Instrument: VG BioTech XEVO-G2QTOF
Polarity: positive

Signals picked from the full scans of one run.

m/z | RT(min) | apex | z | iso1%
116.035 | 0.86 | 2.9e2 | - | -
120.065 | 0.87 | 6.3e2 | - | -
394.987 | 0.87 | 3.2e2 | - | -
394.978 | 0.87 | 4.0e2 | - | -
348.763 | 0.87 | 3.8e2 | - | -
298.990 | 0.87 | 5.6e2 | - | -
225.970 | 0.87 | 3.8e2 | - | -
348.772 | 0.87 | 4.1e2 | - | -
81.034 | 0.87 | 3.4e2 | - | -
220.033 | 0.87 | 3.1e2 | - | -
336.953 | 0.87 | 3.0e2 | - | -
87.044 | 0.88 | 4.4e2 | - | -
362.882 | 0.88 | 3.6e2 | - | -
336.941 | 0.88 | 3.1e2 | - | -
145.049 | 0.88 | 4.1e2 | - | -
116.031 | 0.88 | 3.4e2 | - | -
109.028 | 0.88 | 6.2e2 | - | -
181.072 | 0.88 | 3.8e2 | - | -
98.986 | 0.88 | 3.5e2 | - | -
285.016 | 0.88 | 3.3e2 | - | -
145.047 | 0.89 | 4.1e2 | - | -
399.144 | 0.89 | 2.9e2 | - | -
174.897 | 0.89 | 5.6e2 | - | -
258.107 | 0.89 | 4.6e2 | - | -
118.086 | 0.90 | 7.0e2 | - | -
324.013 | 0.90 | 3.3e2 | - | -
305.969 | 0.90 | 3.1e2 | - | -
142.085 | 0.90 | 2.9e2 | - | -
357.249 | 0.90 | 5.0e2 | - | -
102.055 | 0.90 | 6.6e2 | - | -
130.967 | 0.91 | 2.8e2 | - | -
455.118 | 0.91 | 7.7e2 | 1 | 17
203.149 | 0.91 | 2.8e2 | - | -
158.960 | 0.91 | 6.5e2 | - | -
174.887 | 0.92 | 4.9e2 | - | -
202.950 | 0.92 | 4.9e2 | - | -
353.086 | 0.92 | 5.7e2 | - | -
128.950 | 0.92 | 3.2e2 | - | -
353.080 | 0.92 | 4.2e2 | - | -
130.968 | 0.92 | 3.5e2 | - | -
293.062 | 0.92 | 4.3e2 | - | -
166.086 | 0.92 | 2.9e2 | - | -
455.124 | 0.93 | 3.3e2 | - | -
517.004 | 0.93 | 3.1e2 | - | -
323.070 | 0.93 | 3.0e2 | - | -
558.092 | 0.93 | 7.3e2 | - | -
157.011 | 0.93 | 5.3e2 | - | -
448.166 | 0.93 | 3.2e2 | - | -
228.047 | 0.93 | 3.0e2 | - | -
149.063 | 0.94 | 3.4e2 | - | -
256.082 | 0.94 | 3.2e2 | - | -
837.138 | 0.94 | 5.5e2 | 1 | 39
187.106 | 0.94 | 3.6e2 | - | -
276.117 | 0.94 | 3.6e2 | - | -
414.044 | 0.94 | 7.7e2 | - | -
134.044 | 0.94 | 7.4e2 | - | -
294.003 | 0.94 | 6.0e2 | - | -
289.088 | 0.94 | 5.7e2 | - | -
476.163 | 0.94 | 4.8e2 | - | -
276.994 | 0.94 | 3.9e2 | - | -
486.034 | 0.94 | 3.2e2 | - | -
739.174 | 0.94 | 3.1e2 | - | -
433.017 | 0.94 | 2.9e2 | - | -
99.043 | 0.94 | 7.1e2 | - | -
271.084 | 0.94 | 3.5e2 | - | -
410.017 | 0.94 | 2.9e2 | - | -
131.126 | 0.94 | 2.8e2 | - | -
525.167 | 0.95 | 6.2e2 | 2 | 51
225.017 | 0.95 | 4.8e2 | - | -
351.072 | 0.95 | 3.8e2 | - | -
646.268 | 0.95 | 3.3e2 | - | -
696.227 | 0.95 | 2.9e2 | - | -
836.111 | 0.95 | 3.6e2 | - | -
476.155 | 0.95 | 3.3e2 | - | -
545.134 | 0.95 | 3.2e2 | - | -
174.038 | 0.95 | 3.0e2 | - | -
87.044 | 0.95 | 2.9e2 | - | -
307.079 | 0.95 | 4.5e2 | - | -
131.032 | 0.95 | 3.5e2 | - | -
279.048 | 0.95 | 7.3e2 | - | -
204.087 | 0.95 | 5.7e2 | - | -
134.045 | 0.95 | 5.4e2 | - | -
102.090 | 0.95 | 3.7e2 | - | -
113.024 | 0.95 | 2.9e2 | - | -
289.092 | 0.95 | 7.3e2 | - | -
143.033 | 0.95 | 5.7e2 | - | -
95.049 | 0.95 | 4.5e2 | - | -
712.206 | 0.95 | 4.0e2 | 2 | 57
351.066 | 0.95 | 5.3e2 | - | -
101.023 | 0.95 | 4.7e2 | - | -
173.098 | 0.95 | 4.6e2 | - | -
405.014 | 0.95 | 4.0e2 | - | -
783.210 | 0.95 | 3.3e2 | - | -
523.191 | 0.95 | 3.2e2 | - | -
361.136 | 0.95 | 2.9e2 | - | -
204.124 | 0.95 | 2.9e2 | - | -
837.122 | 0.96 | 6.6e2 | - | -
128.041 | 0.96 | 5.1e2 | - | -
544.138 | 0.96 | 4.7e2 | - | -
836.129 | 0.96 | 4.4e2 | - | -
